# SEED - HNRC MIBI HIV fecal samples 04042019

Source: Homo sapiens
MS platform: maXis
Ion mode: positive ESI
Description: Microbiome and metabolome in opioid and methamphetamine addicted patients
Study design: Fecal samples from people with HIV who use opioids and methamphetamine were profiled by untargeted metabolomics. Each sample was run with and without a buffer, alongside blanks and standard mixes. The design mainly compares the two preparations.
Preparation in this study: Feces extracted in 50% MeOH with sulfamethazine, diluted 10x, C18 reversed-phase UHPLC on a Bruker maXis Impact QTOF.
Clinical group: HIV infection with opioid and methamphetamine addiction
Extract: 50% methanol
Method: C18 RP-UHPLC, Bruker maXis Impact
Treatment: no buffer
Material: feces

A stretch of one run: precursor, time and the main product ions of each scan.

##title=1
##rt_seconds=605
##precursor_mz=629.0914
# ProductMz|height
223.063|2.8
233.147|4.1
267.004|3.4
281.049|5.0
332.238|8.5
334.246|4.1
355.076|4.3
356.069|3.5
429.290|2.9
447.291|3.1
625.390|7.0
625.483|21.8
626.397|17.8
626.483|42.9
627.399|3.8
627.496|36.7
629.093|100.0

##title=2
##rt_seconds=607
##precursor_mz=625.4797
# ProductMz|height
330.214|2.1
331.221|1.4
331.957|2.2
332.233|2.0
351.959|1.8
393.973|4.7
413.975|2.4
415.972|2.3
455.989|2.9
475.995|4.2
477.988|6.3
540.005|17.3
541.010|2.1
558.015|5.1
622.028|100.0
623.031|27.1
623.466|5.2
625.479|13.1

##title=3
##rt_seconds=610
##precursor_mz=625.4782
# ProductMz|height
269.939|1.5
331.955|1.5
332.233|1.8
393.972|3.2
413.976|2.9
415.976|2.8
455.987|2.3
475.994|4.0
477.988|5.4
540.006|16.2
541.007|3.1
558.018|4.9
559.022|1.4
621.949|1.6
622.029|100.0
623.032|30.2
623.466|5.5
625.480|13.4

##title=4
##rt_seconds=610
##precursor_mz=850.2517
# ProductMz|height
223.066|20.1
267.001|10.4
281.054|18.2
282.054|6.8
285.012|11.5
297.083|8.2
299.062|23.0
341.019|19.0
355.072|100.0
356.071|36.1
357.070|21.7
359.030|19.6
371.102|37.9
372.104|14.4
373.101|9.1
429.089|23.1
430.093|11.3
445.119|10.6

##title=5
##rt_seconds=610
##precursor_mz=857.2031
# ProductMz|height
281.050|1.9
283.052|2.3
285.016|2.1
299.059|2.1
355.069|7.7
356.073|4.7
357.071|5.3
358.075|3.4
359.028|3.1
360.039|1.9
371.106|2.9
372.105|1.8
374.101|2.6
431.093|2.2
855.069|1.9
855.207|100.0
855.564|1.8
857.205|55.6

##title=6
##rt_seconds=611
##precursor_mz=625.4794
# ProductMz|height
261.150|2.0
331.953|2.0
332.232|1.7
351.962|1.6
353.959|1.4
393.971|4.7
413.981|3.0
415.973|2.7
455.989|2.9
475.994|3.4
477.990|5.3
540.006|12.8
541.009|3.0
558.018|5.4
622.029|100.0
623.032|27.4
623.464|3.7
625.479|17.7

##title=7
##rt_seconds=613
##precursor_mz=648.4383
# ProductMz|height
147.041|3.4
175.136|2.7
351.252|5.8
405.268|2.8
409.268|3.8
447.292|3.3
485.363|2.6
511.374|3.3
552.532|2.6
577.428|4.3
577.498|3.9
578.511|5.7
584.504|2.8
645.391|2.9
645.507|96.9
646.510|41.5
646.599|4.0
648.440|100.0

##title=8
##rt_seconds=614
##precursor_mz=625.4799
# ProductMz|height
261.148|3.5
269.940|1.5
289.943|1.5
331.956|3.3
332.233|3.4
393.973|4.4
413.979|2.7
415.971|2.5
455.991|2.8
475.993|3.9
477.992|6.4
540.006|15.4
541.008|4.4
558.015|6.6
622.028|100.0
623.031|30.7
623.463|5.6
625.479|36.6

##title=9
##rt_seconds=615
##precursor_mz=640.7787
# ProductMz|height
117.092|66.2
157.105|58.2
254.248|48.1
331.208|59.8
342.225|86.7
380.249|88.9
389.252|62.4
409.265|87.8
438.788|95.2
447.291|100.0
467.304|79.4
467.812|54.5
468.311|78.3
496.330|75.6
496.832|57.7
505.340|79.4
563.377|63.0
621.414|47.6

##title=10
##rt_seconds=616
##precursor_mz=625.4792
# ProductMz|height
261.149|3.0
289.941|1.8
331.954|2.1
332.231|2.1
351.964|1.7
393.971|3.2
413.981|2.9
415.969|2.5
455.989|3.2
475.993|3.1
477.991|5.7
540.006|14.4
541.011|2.8
558.015|4.3
622.028|100.0
623.032|25.2
623.468|4.9
625.480|30.7

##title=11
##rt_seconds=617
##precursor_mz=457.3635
# ProductMz|height
166.125|3.6
187.037|4.5
416.388|3.3
457.361|100.0

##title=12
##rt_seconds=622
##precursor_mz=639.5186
# ProductMz|height
119.086|2.9
201.166|3.5
203.180|2.2
207.138|3.4
221.153|2.6
283.268|4.2
323.271|2.3
353.261|3.8
354.271|2.5
355.266|10.9
356.281|2.9
357.280|29.7
358.281|10.6
525.351|2.5
639.516|100.0

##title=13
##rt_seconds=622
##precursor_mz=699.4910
# ProductMz|height
267.007|5.4
299.062|5.2
325.211|8.8
341.016|5.2
345.245|6.2
355.074|9.3
356.066|4.3
419.255|27.6
639.521|17.7
696.470|5.3
696.794|4.2
697.148|6.5
697.499|4.6
699.494|100.0

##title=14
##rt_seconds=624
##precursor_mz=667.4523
# ProductMz|height
109.101|4.0
117.096|2.3
262.245|2.4
280.269|3.7
311.294|3.5
313.200|2.3
664.427|2.4
664.502|4.5
664.601|41.6
665.455|2.8
665.532|2.9
665.606|21.4
667.454|100.0

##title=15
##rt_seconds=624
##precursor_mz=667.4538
# ProductMz|height
157.104|1.7
251.239|1.7
311.294|2.4
380.319|1.8
505.334|1.6
664.443|2.2
664.490|1.8
664.601|37.1
664.920|2.0
665.543|4.8
665.607|17.7
667.453|100.0

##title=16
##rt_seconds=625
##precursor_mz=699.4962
# ProductMz|height
223.064|7.6
285.019|5.6
299.060|4.2
325.210|8.6
343.221|3.6
345.238|6.6
355.069|6.7
419.256|63.7
420.257|16.6
623.378|3.8
645.275|3.5
645.367|65.7
646.368|24.4
647.388|5.5
697.540|3.8
699.493|100.0

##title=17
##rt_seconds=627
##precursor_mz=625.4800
# ProductMz|height
331.956|1.9
351.958|1.1
353.957|1.2
393.970|3.0
413.977|2.9
415.977|1.3
455.988|2.4
475.994|4.1
477.992|5.7
540.007|12.5
541.010|2.7
558.016|5.5
622.029|100.0
623.033|27.4
623.462|2.0
625.479|15.2

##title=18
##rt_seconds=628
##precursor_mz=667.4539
# ProductMz|height
117.093|1.3
380.248|1.5
409.267|1.4
496.328|1.7
499.374|3.1
554.877|1.2
606.508|3.4
612.412|1.2
664.459|2.1
664.531|1.5
664.600|20.7
665.533|7.1
665.605|11.4
667.452|100.0

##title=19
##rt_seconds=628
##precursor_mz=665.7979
# ProductMz|height
95.088|24.6
157.106|26.2
215.142|26.8
380.338|27.8
387.245|35.5
447.302|45.4
499.379|55.2
505.340|31.0
525.847|25.9
606.503|100.0
607.498|43.8
662.428|52.4
662.499|24.6
663.460|49.2
663.505|60.4
663.601|44.4

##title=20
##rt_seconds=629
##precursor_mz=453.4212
# ProductMz|height
187.039|14.8
450.292|1.2
451.296|1.7
453.421|100.0

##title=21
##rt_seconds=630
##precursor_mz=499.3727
# ProductMz|height
133.025|100.0
134.029|8.6
411.321|12.9
412.327|4.6
496.459|2.5
497.281|2.3
499.372|93.1

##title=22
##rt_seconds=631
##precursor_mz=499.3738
# ProductMz|height
133.025|100.0
134.029|5.6
151.035|2.0
411.321|11.4
412.330|2.5
499.373|89.1

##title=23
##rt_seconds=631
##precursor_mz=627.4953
# ProductMz|height
209.111|2.1
223.063|2.4
309.265|3.3
331.231|4.1
332.232|4.7
355.070|6.0
499.375|9.5
624.031|15.1
625.045|3.4
625.307|3.0
625.390|41.4
625.481|64.4
627.496|100.0

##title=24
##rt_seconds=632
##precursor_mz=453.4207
# ProductMz|height
109.068|4.7
187.038|24.6
413.379|15.0
450.298|6.4
451.290|4.7
453.422|100.0

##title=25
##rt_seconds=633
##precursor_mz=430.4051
# ProductMz|height
69.073|5.4
95.089|5.1
97.103|11.2
107.086|5.4
109.102|9.4
123.116|6.1
133.102|4.7
135.118|13.1
145.103|4.6
147.119|13.6
165.092|8.6
175.152|6.3
201.167|5.9
215.178|4.6
397.380|13.6
398.389|8.7
428.303|4.8
430.403|100.0

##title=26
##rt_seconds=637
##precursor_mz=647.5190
# ProductMz|height
80.948|2.3
351.252|3.2
586.515|9.2
587.527|4.0
644.504|2.4
645.417|3.2
645.506|23.7
647.522|100.0

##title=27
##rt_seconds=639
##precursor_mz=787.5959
# ProductMz|height
175.040|1.9
187.039|100.0
188.042|10.9
237.083|1.7
623.558|8.0
624.554|4.6
625.553|2.6
785.579|4.7
787.599|51.0

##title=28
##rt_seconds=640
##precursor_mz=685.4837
# ProductMz|height
157.122|33.1
175.133|53.1
433.309|86.5
574.378|31.8
619.474|32.6
679.457|42.8
680.807|33.1
682.608|100.0
683.619|70.2

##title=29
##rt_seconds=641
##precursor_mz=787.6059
# ProductMz|height
187.038|100.0
188.041|9.3
205.050|3.0
623.556|13.6
624.558|6.5
784.185|2.5
785.519|2.9
785.576|3.9
787.596|58.5

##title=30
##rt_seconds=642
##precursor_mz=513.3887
# ProductMz|height
133.024|4.2
147.041|100.0
148.046|8.7
256.261|4.6
283.271|3.7
411.327|10.1
412.319|5.1
511.490|3.8
513.390|92.2

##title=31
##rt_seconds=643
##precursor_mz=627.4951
# ProductMz|height
209.116|2.9
223.065|4.6
261.149|2.2
266.993|2.4
285.025|3.9
300.069|3.2
332.240|3.0
333.241|4.3
334.243|3.5
355.075|6.4
513.381|2.3
624.033|13.0
625.038|3.3
625.320|2.6
625.392|48.8
625.479|25.5
627.495|100.0

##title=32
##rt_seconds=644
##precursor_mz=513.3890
# ProductMz|height
133.025|24.5
147.040|61.3
256.261|15.4
283.265|9.2
284.260|3.7
411.321|10.1
513.388|100.0

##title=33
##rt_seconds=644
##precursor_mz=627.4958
# ProductMz|height
209.118|4.6
223.064|4.4
281.049|2.5
332.225|3.3
355.070|3.4
371.101|2.8
513.389|2.6
562.523|3.0
624.038|5.2
625.321|3.0
625.392|58.7
625.477|16.3
627.496|100.0

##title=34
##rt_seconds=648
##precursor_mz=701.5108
# ProductMz|height
81.033|2.6
117.093|3.3
327.224|2.4
337.235|3.3
380.242|3.6
409.268|3.9
419.255|36.8
420.257|6.6
430.099|2.2
438.289|3.6
438.784|2.3
447.293|3.2
467.307|6.5
467.810|2.1
496.329|4.7
525.349|2.1
554.364|2.0
701.509|100.0

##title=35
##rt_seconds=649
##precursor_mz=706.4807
# ProductMz|height
299.066|1.5
337.238|1.4
380.754|1.5
419.259|2.9
420.259|1.5
438.290|1.5
495.267|1.5
496.332|1.4
551.327|1.7
675.492|4.6
703.446|1.4
703.513|5.7
704.525|4.1
704.574|2.7
706.482|100.0

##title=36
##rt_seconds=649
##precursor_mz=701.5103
# ProductMz|height
313.198|3.6
327.234|5.5
359.028|3.9
380.243|9.0
389.258|4.8
409.267|7.5
409.773|4.8
419.255|21.1
420.255|12.1
438.291|9.3
438.791|3.9
447.293|5.7
467.304|12.5
496.333|8.9
525.348|3.6
554.373|3.7
583.393|3.9
701.508|100.0

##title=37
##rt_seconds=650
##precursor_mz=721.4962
# ProductMz|height
419.251|16.5
420.248|3.8
463.358|6.4
551.329|2.7
653.520|2.5
675.492|100.0
676.499|41.9
677.496|12.3
685.436|32.6
686.446|7.2
706.489|2.5
718.466|2.6
719.595|22.6

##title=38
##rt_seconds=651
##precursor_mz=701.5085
# ProductMz|height
117.093|2.7
327.233|3.3
351.228|3.1
355.070|3.0
380.248|6.5
389.249|3.5
409.268|4.5
409.767|4.9
419.256|24.5
420.255|6.5
438.291|4.8
447.289|3.8
467.309|6.2
467.809|2.9
496.330|7.4
505.342|2.8
525.352|2.7
701.508|100.0

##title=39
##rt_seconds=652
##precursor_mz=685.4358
# ProductMz|height
685.435|100.0

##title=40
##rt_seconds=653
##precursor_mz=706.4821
# ProductMz|height
409.268|1.4
439.199|2.9
447.301|1.4
467.306|1.7
495.268|17.3
496.271|5.9
497.273|1.4
551.330|26.0
552.333|8.7
553.341|1.6
607.393|23.9
608.393|6.6
663.452|19.9
664.453|7.0
702.515|1.3
703.512|6.2
704.523|1.4
706.481|100.0

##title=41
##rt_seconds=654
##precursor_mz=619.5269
# ProductMz|height
289.943|1.7
321.241|25.7
322.245|5.9
323.256|34.6
324.261|8.1
331.954|2.1
351.964|2.2
393.973|4.9
413.977|2.7
415.977|2.8
455.989|4.0
475.994|4.3
477.990|8.2
540.006|21.1
541.019|1.6
558.015|7.1
617.509|33.6
619.526|100.0

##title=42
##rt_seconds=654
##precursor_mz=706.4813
# ProductMz|height
409.272|2.1
419.252|1.5
420.256|1.3
438.289|1.6
439.205|2.0
447.289|1.4
495.265|10.6
496.273|3.8
497.274|1.4
525.852|1.6
551.329|10.8
552.331|5.3
607.391|12.1
608.393|3.4
663.451|10.9
664.449|4.8
703.518|5.3
706.480|100.0

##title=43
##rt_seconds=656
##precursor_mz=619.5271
# ProductMz|height
125.994|4.7
289.945|5.4
321.240|12.4
323.257|37.1
324.260|10.1
331.957|5.7
373.965|4.4
393.973|13.1
413.976|8.9
415.970|8.3
455.983|9.0
475.996|11.3
477.989|22.9
540.005|62.4
558.022|20.4
617.456|11.1
617.511|13.7
619.527|100.0

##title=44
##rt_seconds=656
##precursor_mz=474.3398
# ProductMz|height
169.000|1.0
208.044|10.3
209.051|5.3
210.039|1.1
471.324|3.9
472.325|1.5
474.339|100.0

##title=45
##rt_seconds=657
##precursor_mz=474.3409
# ProductMz|height
208.045|11.6
209.050|8.2
210.050|1.3
474.340|100.0

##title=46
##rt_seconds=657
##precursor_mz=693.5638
# ProductMz|height
147.045|2.1
353.263|1.7
363.288|2.6
463.352|13.8
464.352|5.5
465.367|12.5
466.372|4.9
527.404|3.2
679.457|1.8
691.465|4.2
691.563|24.5
693.566|100.0

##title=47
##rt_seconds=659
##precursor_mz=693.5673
# ProductMz|height
147.043|2.8
353.268|4.1
463.358|16.4
464.361|6.3
465.371|14.4
466.376|6.3
527.398|5.6
625.513|2.4
691.457|6.7
691.560|26.7
693.565|100.0

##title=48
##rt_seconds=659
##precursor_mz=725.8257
# ProductMz|height
226.955|5.1
467.813|3.5
527.405|3.6
685.434|100.0
686.438|31.7
687.443|10.9
706.150|4.5
706.494|3.9
706.814|3.7
723.567|4.7
725.830|81.0

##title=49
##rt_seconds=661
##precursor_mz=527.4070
# ProductMz|height
133.025|90.1
134.028|5.4
147.044|4.7
439.353|9.8
440.352|4.8
527.405|100.0

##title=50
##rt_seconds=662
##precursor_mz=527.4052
# ProductMz|height
133.025|74.2
134.030|4.8
439.352|11.4
440.361|2.7
476.441|3.1
527.405|100.0

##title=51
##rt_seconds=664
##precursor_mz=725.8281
# ProductMz|height
233.175|1.1
313.197|1.0
409.769|1.1
438.291|1.5
467.307|1.1
495.267|1.5
496.332|1.5
496.824|1.3
685.437|10.2
686.435|3.4
687.449|1.6
723.454|1.6
725.828|100.0

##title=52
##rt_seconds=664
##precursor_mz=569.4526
# ProductMz|height
266.285|4.0
283.276|3.3
302.308|3.0
548.542|4.6
567.468|4.2
569.448|100.0

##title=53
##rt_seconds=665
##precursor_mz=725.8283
# ProductMz|height
351.226|1.2
380.247|1.2
438.285|1.2
467.300|1.7
467.814|1.1
496.824|1.9
685.435|5.7
686.440|4.3
687.428|1.7
689.511|1.3
725.829|100.0

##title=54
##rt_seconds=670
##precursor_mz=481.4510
# ProductMz|height
240.272|3.6
481.452|100.0

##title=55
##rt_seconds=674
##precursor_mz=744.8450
# ProductMz|height
463.358|8.0
541.414|4.8
683.508|5.2
725.725|4.4
725.844|6.0
737.494|4.7
741.515|4.2
744.839|100.0

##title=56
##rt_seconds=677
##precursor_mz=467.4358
# ProductMz|height
467.436|100.0

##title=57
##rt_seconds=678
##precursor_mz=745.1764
# ProductMz|height
165.092|1.7
409.265|1.9
463.361|1.4
503.324|1.2
525.857|1.2
541.428|1.5
621.416|1.2
679.469|1.3
728.584|1.3
729.611|1.3
745.175|100.0

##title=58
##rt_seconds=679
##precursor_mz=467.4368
# ProductMz|height
467.371|5.5
467.438|100.0

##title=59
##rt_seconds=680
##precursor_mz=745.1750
# ProductMz|height
244.165|1.0
351.237|1.0
389.248|1.0
400.262|1.0
409.262|3.1
438.301|1.1
467.308|2.1
496.329|2.3
641.452|1.0
703.523|1.0
704.523|1.0
742.548|1.3
743.551|1.0
743.599|1.0
745.176|100.0

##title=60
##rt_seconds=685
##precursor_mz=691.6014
# ProductMz|height
321.242|56.9
322.245|15.7
461.346|3.6
462.342|3.9
463.354|7.0
559.525|3.4
688.477|3.9
688.570|4.1
689.549|9.2
691.597|100.0

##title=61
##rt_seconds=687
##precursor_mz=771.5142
# ProductMz|height
419.256|17.6
703.524|100.0
704.525|38.6
705.524|6.8
745.176|3.8
745.854|4.5
768.763|4.8
771.508|6.9

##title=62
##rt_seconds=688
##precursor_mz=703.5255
# ProductMz|height
266.998|5.2
281.053|4.8
285.012|4.8
329.252|4.7
355.065|7.0
371.105|6.6
401.237|4.5
419.253|31.5
420.255|7.7
700.493|5.8
703.524|100.0

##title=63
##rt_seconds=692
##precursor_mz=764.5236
# ProductMz|height
531.008|3.0
703.524|6.6
704.522|4.0
763.006|2.9
764.525|100.0

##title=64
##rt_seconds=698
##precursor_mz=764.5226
# ProductMz|height
101.070|1.3
226.951|1.2
233.179|0.9
351.228|1.0
409.779|1.1
429.284|1.0
438.299|1.0
438.782|1.0
466.303|1.1
467.316|2.1
482.686|1.1
496.334|0.9
525.352|1.1
693.538|1.4
745.194|1.0
761.925|1.0
762.524|1.0
764.522|100.0

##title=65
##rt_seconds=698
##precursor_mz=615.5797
# ProductMz|height
615.580|100.0

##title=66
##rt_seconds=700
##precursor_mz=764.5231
# ProductMz|height
409.268|1.7
438.306|1.2
467.311|1.8
496.327|1.2
525.852|1.1
764.524|100.0

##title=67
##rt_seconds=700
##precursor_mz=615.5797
# ProductMz|height
615.479|2.9
615.580|100.0
615.659|3.0

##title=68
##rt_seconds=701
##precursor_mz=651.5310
# ProductMz|height
287.197|64.7
288.201|15.7
409.306|6.5
649.567|3.9
649.605|4.4
651.529|100.0

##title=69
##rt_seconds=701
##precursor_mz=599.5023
# ProductMz|height
212.240|14.8
303.232|5.6
304.237|2.9
312.304|2.7
319.260|3.4
336.337|2.6
596.399|3.1
596.595|3.6
597.413|4.2
599.500|100.0

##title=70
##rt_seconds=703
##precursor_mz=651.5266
# ProductMz|height
287.197|67.5
288.201|10.9
409.302|6.0
410.308|2.6
649.608|3.0
651.529|100.0

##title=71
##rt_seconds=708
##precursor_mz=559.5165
# ProductMz|height
559.133|8.9
559.383|12.1
559.518|100.0

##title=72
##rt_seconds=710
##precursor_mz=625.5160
# ProductMz|height
223.065|2.2
248.921|2.3
287.197|24.9
288.203|2.1
351.967|2.3
355.071|2.5
393.974|6.1
415.974|2.8
455.990|5.3
477.994|7.4
478.982|2.5
540.008|16.5
541.004|3.2
558.019|4.4
621.917|2.1
622.028|100.0
623.032|25.4
625.515|31.2

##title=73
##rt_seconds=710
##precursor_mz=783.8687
# ProductMz|height
187.040|5.6
583.391|2.7
626.512|2.8
651.535|2.9
781.182|3.2
783.871|100.0

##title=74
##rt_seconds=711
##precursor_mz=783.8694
# ProductMz|height
175.037|2.5
187.040|8.1
467.308|4.2
651.512|2.6
764.863|2.1
781.169|2.3
783.871|100.0

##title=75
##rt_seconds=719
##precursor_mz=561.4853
# ProductMz|height
90.977|5.2
226.951|4.1
268.276|4.2
282.283|7.0
541.543|5.1
559.130|6.9
559.379|10.2
559.518|100.0
561.483|56.8

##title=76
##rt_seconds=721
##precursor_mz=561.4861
# ProductMz|height
282.279|9.3
310.312|3.6
541.556|5.5
558.502|3.4
559.130|9.0
559.384|13.0
559.516|67.5
561.488|100.0
